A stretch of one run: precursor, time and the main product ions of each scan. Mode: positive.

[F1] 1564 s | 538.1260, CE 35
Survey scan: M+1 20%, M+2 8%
231.0445 7.4
232.0927 4.2
233.1135 4.4
306.0674 6.7
307.1465 6.5
308.0900 13.7
317.1474 3.6
318.1234 5.1
319.0634 5.2
334.0193 57.5
335.0536 96.3
336.0497 94.1
409.0923 35.0
410.1296 86.6
411.1896 100.0
465.1730 4.2
521.1830 18.6
522.2021 16.1

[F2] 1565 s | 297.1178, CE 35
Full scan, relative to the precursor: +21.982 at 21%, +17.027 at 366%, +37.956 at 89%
88.9573 8.1
122.1561 3.0
130.1272 3.9
134.9901 18.1
163.2085 4.2
165.1603 4.6
182.1727 5.0
197.1156 7.1
233.2279 8.3
239.2097 16.1
241.1134 6.1
243.9345 4.8
250.3089 6.9
251.0343 21.2
252.0500 6.7
253.0868 12.6
254.2934 3.0
255.2029 7.8
260.1339 3.5
260.9507 4.0
264.8348 6.4
266.9610 4.7
267.8777 4.4
276.3243 6.8
278.1292 19.0
279.1653 100.0
280.1104 11.0
281.0542 4.9

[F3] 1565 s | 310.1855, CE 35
126.0181 7.4
164.1305 3.7
181.0091 8.9
195.0720 18.5
206.1110 3.5
213.0927 32.4
218.0212 3.6
224.1488 4.0
235.1652 6.9
250.1078 6.2
264.0977 7.5
268.2379 3.3
275.2067 3.1
292.0493 100.0
293.0758 13.2
300.7713 5.6
302.1998 3.5

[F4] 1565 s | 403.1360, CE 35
162.9230 8.4
217.9296 3.4
222.8929 27.4
223.9110 12.2
240.0490 5.5
241.2323 7.9
259.0231 3.6
288.2590 3.5
290.3247 5.5
292.2920 3.6
314.3539 6.4
324.9163 12.9
326.0574 11.6
328.9521 4.0
338.3683 12.6
339.7906 4.4
355.3262 3.4
358.2444 5.9
359.2267 6.5
360.1487 5.3
373.1767 5.6
384.1335 5.2
385.2216 41.4
386.3387 6.8
393.8163 100.0

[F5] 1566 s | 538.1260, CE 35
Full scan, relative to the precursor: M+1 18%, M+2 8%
231.0857 5.7
306.0449 10.8
307.1652 4.9
317.0642 4.7
334.0526 100.0
335.0643 41.7
409.0912 72.7
410.1767 39.6
520.2311 8.3
521.3146 8.5

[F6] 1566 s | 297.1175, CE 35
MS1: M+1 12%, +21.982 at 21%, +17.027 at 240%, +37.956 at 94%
89.1213 37.8
135.0147 12.1
160.8835 5.2
163.0690 10.7
180.9371 4.6
189.0398 5.6
197.0606 7.1
203.1096 5.6
218.9357 6.9
220.1805 8.0
222.0217 3.9
223.1456 9.4
223.9538 5.8
225.1333 9.3
235.1200 20.7
236.7379 28.0
238.1627 7.4
251.2582 35.9
253.1459 3.6
255.8205 13.3
259.0365 10.5
261.2357 4.9
264.9263 31.6
275.2495 17.8
278.3052 24.2
279.2679 100.0
280.2227 6.1
287.8359 67.6

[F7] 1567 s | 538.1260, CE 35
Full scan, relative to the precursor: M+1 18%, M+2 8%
231.0540 8.5
232.1070 3.3
233.0984 4.1
306.1113 7.9
307.0613 7.2
308.1036 12.8
318.1355 3.0
319.1009 4.3
334.0436 62.0
335.0898 96.7
336.0604 98.9
409.1092 34.4
410.1352 100.0
411.1077 86.8
521.1555 18.1
522.2347 15.5

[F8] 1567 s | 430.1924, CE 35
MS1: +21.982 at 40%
163.2107 4.9
166.1111 100.0
173.0533 4.4
182.0872 6.4
205.1224 5.7
230.0767 7.7
232.1335 4.7
250.2718 17.5
250.9380 31.2
268.1253 3.7
283.0527 5.4
298.0620 5.5
309.7989 8.3
315.2033 7.4
319.2502 4.9
329.0604 3.2
364.8995 3.2
384.8745 4.6
386.3537 5.5
394.2304 7.5
400.0359 9.1
400.9147 3.3
402.2630 7.1
407.9668 6.0
411.2994 21.5
412.3015 20.5
413.2216 5.5

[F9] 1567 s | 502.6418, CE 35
184.8819 9.4
226.1641 10.3
280.1321 11.8
283.8897 8.4
308.1386 9.6
310.2420 10.1
322.2846 11.5
335.1435 63.1
340.1045 47.1
341.3126 22.7
357.1559 13.7
369.2476 32.2
370.2710 15.2
379.4388 7.5
380.1257 8.2
382.4645 7.8
387.1344 10.2
413.7889 14.9
449.3925 7.6
455.7973 10.8
467.4186 35.9
470.1641 42.9
470.7822 48.9
473.1298 35.3
475.3223 27.5
481.4116 8.9
484.3326 100.0
485.5610 45.4

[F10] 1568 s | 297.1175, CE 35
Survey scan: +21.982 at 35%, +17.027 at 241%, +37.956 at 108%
88.9759 13.8
134.9024 31.8
148.8373 6.3
165.1917 5.6
175.1467 8.5
181.9834 5.7
189.1986 6.2
195.2044 7.4
197.0132 5.5
211.2388 6.7
212.8436 10.5
233.2545 6.5
236.8135 11.4
249.9326 13.0
251.2298 34.9
253.0359 8.3
254.2009 7.6
264.9818 11.1
267.1573 5.4
269.2296 13.7
273.9316 28.7
278.3342 46.5
279.2100 100.0
280.2128 11.6
287.8388 97.4
288.7008 10.1
290.9314 15.8
291.7417 6.3

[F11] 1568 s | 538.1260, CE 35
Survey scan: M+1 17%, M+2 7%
231.0643 7.5
232.1408 3.3
233.1027 3.8
306.1254 6.7
307.1368 7.1
308.1780 12.2
319.1161 5.5
334.0599 55.3
335.1829 89.6
336.0672 100.0
409.1321 32.0
410.1320 84.5
411.1042 97.6
521.2574 14.5
522.2200 17.7

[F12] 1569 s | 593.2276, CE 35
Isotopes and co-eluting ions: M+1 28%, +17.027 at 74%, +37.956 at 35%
220.1337 15.1
245.1853 8.7
378.9866 14.8
381.1271 18.8
382.2978 15.7
395.4338 21.8
403.3650 10.0
418.8997 9.9
429.0870 11.9
430.7192 88.1
445.2184 8.4
459.0124 12.9
460.3511 20.3
464.1962 64.5
471.6502 15.9
472.3492 8.2
503.4084 15.3
511.5344 23.7
539.1254 8.1
546.2999 10.5
549.3024 29.2
556.5527 19.0
563.2740 8.6
573.6227 11.8
574.8566 63.8
575.4813 100.0
576.2715 8.7
583.6865 17.7

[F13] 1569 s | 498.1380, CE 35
276.0536 25.3
335.9977 30.8
337.1125 3.4
360.0879 3.2
378.1452 17.2
438.0545 100.0

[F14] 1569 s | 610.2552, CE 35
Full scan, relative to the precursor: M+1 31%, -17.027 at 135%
326.1451 20.0
334.1300 13.4
343.9653 12.9
351.9369 71.2
364.2641 14.3
374.1978 39.3
387.1484 16.4
388.1451 30.2
390.3304 13.6
395.6765 11.3
405.0708 23.5
429.3145 8.3
430.0051 25.9
438.3047 12.5
447.1586 54.8
448.0464 20.7
462.7604 11.2
476.0757 11.7
478.2106 10.4
489.0460 10.3
541.0193 38.5
548.1995 25.9
550.0391 20.8
557.7744 10.9
566.3677 13.9
591.4014 41.5
592.2844 100.0
593.6155 10.6

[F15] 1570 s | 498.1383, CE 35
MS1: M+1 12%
276.0262 25.5
335.9725 30.5
359.9075 3.8
378.0902 17.2
420.0609 4.0
438.1453 100.0

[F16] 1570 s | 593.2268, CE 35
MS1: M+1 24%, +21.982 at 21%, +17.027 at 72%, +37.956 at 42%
269.1400 7.5
300.2368 7.1
316.3066 9.5
326.2822 8.2
365.1956 7.9
375.1984 21.7
381.1989 39.7
382.1800 21.2
384.9426 7.2
391.1787 6.4
394.9084 8.4
409.1874 9.2
413.1350 7.3
417.2403 10.4
419.1408 10.0
423.0681 7.4
430.3812 33.7
431.2303 16.9
442.3091 7.6
518.1993 24.2
522.4186 8.9
530.4529 9.1
532.2610 8.8
541.2827 10.7
547.1671 16.6
549.0460 20.9
566.4550 11.1
575.1169 100.0

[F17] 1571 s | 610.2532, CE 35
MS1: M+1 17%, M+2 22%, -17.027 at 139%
271.9149 17.1
299.0037 8.7
303.0918 13.5
326.0218 13.2
344.1267 9.3
352.0435 100.0
362.7090 7.7
374.1187 10.6
388.0338 9.5
407.3955 9.3
433.2958 12.6
447.0966 16.3
467.9593 8.2
476.2186 8.2
476.8939 23.7
481.1851 40.1
484.2494 8.8
542.5356 8.9
543.5568 9.0
562.4136 18.6
564.3381 29.9
571.0695 27.9
574.0823 18.9
575.2902 9.5
577.3623 56.1
580.2293 19.9
592.0893 55.7
597.6879 15.2

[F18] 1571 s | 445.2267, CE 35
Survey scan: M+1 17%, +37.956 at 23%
139.0513 4.5
154.0752 4.3
167.0716 35.9
230.0486 3.8
238.1342 5.0
265.1584 8.0
280.2111 4.1
283.0331 33.9
334.2063 8.0
400.2824 6.1
417.2550 100.0
427.0900 16.0

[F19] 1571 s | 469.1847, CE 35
247.0418 6.4
288.9988 3.8
307.0105 32.4
331.2109 3.8
349.0756 18.1
366.9358 9.1
391.0395 25.0
409.0344 100.0
451.1067 8.1

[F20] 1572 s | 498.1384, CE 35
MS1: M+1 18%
276.0386 26.2
335.9614 31.8
337.0944 3.2
360.0372 4.2
378.0343 16.8
438.0627 100.0

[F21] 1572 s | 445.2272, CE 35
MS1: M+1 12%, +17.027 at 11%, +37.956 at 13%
139.0890 6.3
150.1953 5.1
154.0321 3.5
167.0132 62.1
265.2711 3.3
273.2508 5.0
282.0467 4.0
283.0867 37.6
311.1483 5.3
312.3481 3.0
329.2520 3.0
333.2654 5.4
334.1027 21.7
400.3311 21.2
401.2780 9.9
408.1309 10.9
409.1586 10.6
415.1473 8.8
417.3015 100.0
427.2057 45.0
433.3546 3.0
435.8180 4.7

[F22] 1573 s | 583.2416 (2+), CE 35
329.1958 27.0
335.1354 21.4
361.2197 44.4
367.1981 42.8
407.2623 28.2
421.1804 41.8
424.8787 34.6
432.2077 24.6
434.5435 73.3
439.1514 35.0
447.7628 39.8
451.7256 61.8
487.6827 25.5
490.5381 27.0
495.1307 23.2
497.2203 49.6
500.3926 42.1
501.4341 25.2
538.6765 23.2
539.4769 36.8
543.4711 44.0
547.2531 31.7
564.4938 69.7
565.3957 100.0
570.6489 35.5
574.3156 75.9
664.5491 25.8
665.8561 36.0

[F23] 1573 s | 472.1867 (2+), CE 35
250.0376 7.5
331.0354 3.5
360.9695 100.0
361.8341 3.2
439.0922 4.1
454.1987 3.1
499.2168 6.0

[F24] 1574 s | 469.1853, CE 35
247.0200 8.0
306.3764 4.3
307.0893 27.9
330.9669 4.2
349.1378 16.5
367.1095 9.1
391.1124 23.3
409.0628 100.0
451.0579 9.0

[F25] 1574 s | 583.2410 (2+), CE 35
314.7643 17.8
358.8956 17.6
361.0154 41.5
409.0239 17.0
420.7667 15.4
446.3893 16.3
451.0004 44.8
451.8445 24.2
467.0339 16.4
501.1140 25.6
514.3173 26.6
523.2061 18.4
535.5590 18.5
539.3137 14.7
555.4846 16.9
564.2084 17.3
565.2494 100.0
568.0869 38.6
571.1716 34.1
573.9111 46.7
581.5019 21.9
613.2514 31.9
664.1652 16.5
672.7497 23.9
743.4655 14.0
759.6676 25.3
763.3668 28.9
769.4693 21.9

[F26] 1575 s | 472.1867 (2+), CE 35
250.0243 5.2
331.0912 3.3
360.9704 100.0
499.1768 6.7

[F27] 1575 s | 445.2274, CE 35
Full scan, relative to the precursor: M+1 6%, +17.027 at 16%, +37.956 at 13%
139.0823 5.7
164.0076 7.9
166.1740 8.1
167.1214 63.1
183.0604 6.3
262.9784 5.2
264.2325 5.7
265.0524 6.3
283.1579 42.2
286.2357 8.7
312.2710 10.3
330.1120 4.7
332.8788 6.3
334.0513 67.6
341.0599 5.4
380.2882 4.7
400.3145 17.7
401.3655 9.6
408.4526 13.8
412.1689 5.8
414.1567 7.4
417.2603 100.0
420.4573 5.9
427.0428 70.1
428.1026 15.2
429.0869 14.3
436.6635 7.2
438.9593 7.7

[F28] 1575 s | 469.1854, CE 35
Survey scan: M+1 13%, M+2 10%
246.9714 8.2
288.9273 3.9
306.8954 33.1
331.1196 4.7
349.1614 18.6
367.1089 8.6
391.0313 24.9
409.0335 100.0
451.1137 6.7

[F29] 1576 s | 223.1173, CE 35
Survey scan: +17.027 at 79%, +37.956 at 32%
144.9263 18.1
151.9737 6.1
163.0092 100.0
205.0759 10.1
207.0962 19.7

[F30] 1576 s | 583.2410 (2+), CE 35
310.4476 15.5
334.1149 53.4
359.0904 23.5
361.1589 24.5
375.0690 17.4
403.2872 16.4
405.5801 19.0
407.1247 19.7
450.6790 28.1
458.0262 32.4
471.7786 33.3
491.5044 31.6
501.4843 40.8
518.9333 24.8
522.2161 28.4
535.2718 61.6
538.2518 52.8
547.2984 32.6
565.3207 100.0
612.4286 51.6
630.4500 18.2
648.3773 36.1
664.4863 16.1
665.6699 37.3
701.5503 20.2
740.9742 24.8
755.5004 21.9
763.6934 25.2

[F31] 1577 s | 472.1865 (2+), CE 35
250.0497 5.2
331.0524 4.0
360.9662 100.0
361.7416 3.1
499.2200 6.1

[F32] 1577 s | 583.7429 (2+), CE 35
253.9352 33.3
287.1592 33.9
334.2497 35.6
341.1572 39.5
361.0911 57.0
384.7382 48.7
403.2295 40.3
409.3636 47.4
419.2196 64.5
421.1209 62.7
454.2048 41.2
455.1471 100.0
472.1066 82.6
487.9083 55.9
515.1478 32.5
523.4991 58.2
534.1723 40.9
535.5392 43.8
537.6949 56.8
538.5264 35.1
539.1961 47.5
565.3777 56.9
566.3228 39.4
567.2150 31.9
567.9291 87.1
612.5166 45.1
664.4869 49.9
665.5442 44.5

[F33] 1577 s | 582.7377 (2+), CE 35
231.1170 34.2
316.9801 30.8
318.0769 37.4
334.0497 85.6
335.2130 53.1
357.2715 29.6
358.9838 25.9
359.9330 26.6
361.2300 28.5
389.9721 39.2
403.2439 41.6
404.3303 40.9
409.2383 40.4
411.7769 35.8
450.3066 100.0
483.4344 27.6
494.4728 27.7
520.8973 32.0
523.3895 36.7
538.4512 52.3
542.8449 64.3
564.3883 78.9
565.2526 30.9
570.7280 97.8
573.8065 92.7
643.6054 34.2
664.3630 70.9
723.6924 27.1

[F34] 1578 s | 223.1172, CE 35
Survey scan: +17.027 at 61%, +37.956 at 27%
145.0207 15.6
151.9427 4.8
162.8660 100.0
177.0355 3.9
204.9277 8.9
207.0778 16.2

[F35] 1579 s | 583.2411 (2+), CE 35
198.1017 14.2
261.2753 19.9
305.1006 33.3
334.1216 31.7
339.4583 15.6
349.1163 16.2
360.9798 100.0
361.7699 21.6
400.5759 16.8
404.3113 13.8
421.1403 53.4
435.4835 25.2
445.3383 16.3
450.3307 14.2
455.1941 89.4
472.1490 56.7
486.2092 16.4
509.2126 15.2
514.3707 14.5
531.4068 21.4
545.2927 27.7
547.4957 19.3
556.4626 36.7
565.2568 43.2
566.2758 80.2
573.9455 38.0
664.2918 57.8
865.5772 13.4

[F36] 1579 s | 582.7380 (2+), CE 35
306.1169 42.7
317.1588 52.6
324.0818 21.8
331.0830 19.2
334.1272 98.2
334.9901 28.7
359.0102 23.2
360.0557 56.0
361.1594 48.9
383.4735 21.9
392.4326 58.2
400.1674 26.5
420.3021 22.4
450.2393 89.6
462.0432 42.7
474.1996 36.8
488.2214 36.8
491.8923 21.4
496.9310 23.6
499.5513 28.8
535.5399 22.5
543.9202 21.9
564.3192 100.0
565.5118 21.5
570.8026 25.6
574.0193 39.4
630.6840 19.7
864.4177 24.9

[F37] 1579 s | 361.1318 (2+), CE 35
144.9023 11.0
162.8465 20.6
199.0545 7.5
219.8340 11.6
222.4446 3.7
223.0559 10.8
249.9136 100.0
271.1927 10.6
295.0820 6.2
301.1781 5.3
309.9501 15.1
325.0414 6.0
330.9491 34.2
342.9167 5.2
378.9851 3.9
439.1048 29.6
499.1223 69.6

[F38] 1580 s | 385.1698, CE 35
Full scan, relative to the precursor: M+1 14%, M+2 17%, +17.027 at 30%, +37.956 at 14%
114.9919 5.3
144.8796 3.5
162.9624 7.5
173.0933 8.4
175.0055 6.3
213.0716 11.0
222.9805 38.1
251.8901 6.9
252.9449 48.4
270.2370 9.5
274.0182 34.0
285.1479 4.6
294.3668 8.3
298.2178 5.3
310.1876 4.2
318.9736 3.8
320.3502 4.9
325.1343 38.4
338.6603 5.3
339.3268 8.9
341.0851 3.4
349.1611 5.9
353.2162 5.2
355.3630 3.7
357.3121 4.2
366.2591 7.6
367.1601 100.0
376.1787 11.7

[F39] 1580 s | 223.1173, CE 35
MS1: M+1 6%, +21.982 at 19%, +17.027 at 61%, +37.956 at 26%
144.9823 14.5
152.0246 8.7
162.9138 100.0
205.1106 8.7
207.0056 13.8

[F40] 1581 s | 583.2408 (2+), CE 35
275.1909 15.7
299.2588 15.1
307.8788 14.2
349.4213 17.7
361.0437 100.0
370.2504 13.0
385.2541 21.3
401.7120 20.7
410.2245 14.1
420.9396 13.6
422.3065 15.2
426.3338 14.3
428.2510 12.4
437.0924 20.4
451.1295 55.6
452.4557 19.8
455.3286 34.2
463.0599 25.5
471.8899 70.9
484.7196 24.1
506.6871 20.2
523.3303 22.3
565.1830 44.6
566.1397 69.4
574.1053 35.7
656.2899 20.4
664.3734 21.6
683.0628 14.6

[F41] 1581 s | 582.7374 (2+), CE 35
176.8402 19.5
230.8869 20.8
289.2134 17.2
306.0277 60.1
316.6203 21.1
334.1763 100.0
335.1139 20.5
360.2659 22.3
383.3192 17.0
406.2455 28.8
409.2458 44.9
420.1353 20.8
421.0487 36.2
435.7574 23.1
450.3406 44.4
471.4694 42.2
477.0388 18.5
485.2328 21.7
492.4507 36.5
536.1685 18.4
541.0267 19.0
543.0389 21.9
547.3626 17.7
564.4095 45.1
565.3821 33.1
572.7300 19.4
716.1766 28.6
772.3578 25.6

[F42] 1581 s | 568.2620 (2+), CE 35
199.7545 18.2
276.8369 8.3
345.9648 11.9
370.6488 17.1
401.9858 10.3
406.1382 33.7
407.3032 20.1
418.8920 11.3
434.1646 30.4
438.1764 10.5
450.2729 11.1
479.1680 12.5
493.3397 13.1
505.2609 8.8
506.3036 8.1
508.2880 11.8
509.1573 20.4
532.0984 10.3
536.0166 31.2
537.3542 29.7
550.1086 100.0
554.0030 15.0
555.9248 63.3
670.2818 11.0
675.8292 9.5
713.7497 17.9
714.4282 22.0
721.6297 9.2

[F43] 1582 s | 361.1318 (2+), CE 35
144.9321 9.2
162.9430 15.6
198.8933 9.8
219.8928 10.1
222.8745 15.3
249.8535 100.0
271.0894 12.2
279.0707 4.9
295.0503 5.7
301.0804 4.5
309.9020 11.9
315.1045 5.7
325.0814 6.8
330.9442 32.1
343.1154 4.5
379.0992 4.0
438.9597 26.2
499.0944 62.3

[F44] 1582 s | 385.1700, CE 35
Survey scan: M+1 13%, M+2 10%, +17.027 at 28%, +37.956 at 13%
126.9381 4.8
163.1367 6.6
172.9446 10.0
186.9667 4.7
213.1802 35.3
222.9506 40.5
242.1774 6.3
252.9412 56.1
254.1560 5.1
270.2950 7.6
274.1643 17.1
282.9474 6.0
289.8683 11.7
294.9255 14.7
297.0162 6.3
298.0332 7.8
307.7378 7.6
313.8069 5.6
320.3415 5.3
325.0412 44.9
326.7125 5.3
337.0752 5.0
339.1299 31.9
348.9317 7.5
356.9839 7.4
366.1924 14.6
367.2175 100.0
376.2153 20.0

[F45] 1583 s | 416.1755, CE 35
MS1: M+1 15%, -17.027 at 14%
162.9190 6.4
222.7724 3.6
303.0177 3.6
320.1257 6.4
320.9016 63.7
339.0835 100.0
397.8348 4.2
398.8080 13.4

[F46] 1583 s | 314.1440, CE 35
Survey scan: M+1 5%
120.9507 8.9
152.1425 3.9
295.8878 6.2
296.7599 100.0

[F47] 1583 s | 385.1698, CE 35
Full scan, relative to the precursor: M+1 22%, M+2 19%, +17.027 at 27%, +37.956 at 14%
162.8179 7.0
168.2029 7.4
173.0743 20.4
213.2550 9.4
223.9661 5.6
227.9143 6.0
229.9050 6.8
253.0054 71.2
263.3009 4.8
266.9471 7.6
270.0905 10.8
274.0113 30.0
292.7384 5.1
295.2174 9.6
324.3145 10.5
325.1748 41.1
332.0551 7.5
338.1084 5.5
339.1785 17.9
340.1063 4.6
346.0169 4.7
349.0858 22.7
357.6924 10.3
366.4342 21.9
367.1480 100.0
368.3050 7.0
375.8635 39.6
376.8136 13.2

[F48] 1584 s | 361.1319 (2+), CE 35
126.9803 3.6
144.9484 10.1
162.8299 20.3
198.9356 9.1
219.9692 11.9
222.9839 17.4
249.9204 100.0
271.1797 6.1
295.0331 3.8
300.9183 5.8
310.0812 15.8
325.1663 6.8
330.9839 38.4
342.9424 3.9
379.0422 5.3
438.5164 8.1
439.1248 39.5
499.1012 72.7

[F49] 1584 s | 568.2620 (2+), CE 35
200.0603 6.5
244.9238 8.3
272.0207 6.1
275.8615 11.4
336.1824 6.1
338.6531 6.1
346.3478 24.9
358.3175 10.5
378.3915 6.0
392.3475 6.4
406.1064 30.9
434.2953 9.2
435.2325 11.6
447.8958 16.8
453.4153 6.4
455.1779 26.2
456.4888 6.6
465.8798 13.4
503.1754 21.0
507.8613 17.1
527.2002 8.0
548.6581 14.0
550.2390 100.0
559.2723 31.9
603.0952 13.7
706.1674 12.8
714.4878 27.4
933.1917 6.3

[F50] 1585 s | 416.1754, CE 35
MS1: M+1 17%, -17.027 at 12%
163.0516 4.8
222.9902 3.4
302.8647 3.6
320.3336 13.4
321.0347 43.4
338.2492 14.1
338.9438 100.0
398.2034 5.7
398.9113 9.2

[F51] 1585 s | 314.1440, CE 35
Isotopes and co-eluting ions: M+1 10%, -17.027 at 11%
121.0206 6.5
134.8984 39.4
152.0238 4.2
295.8719 6.5
296.7534 100.0

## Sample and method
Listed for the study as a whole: Petroselinum crispum, blank sample
Mass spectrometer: LTQ-FT (Thermo Fisher Scientific)
This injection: cultivar: Paramount; treatment: cultivation shelf grown; organism: Petroselinum crispum
Project: LC-MS analysis of parsley
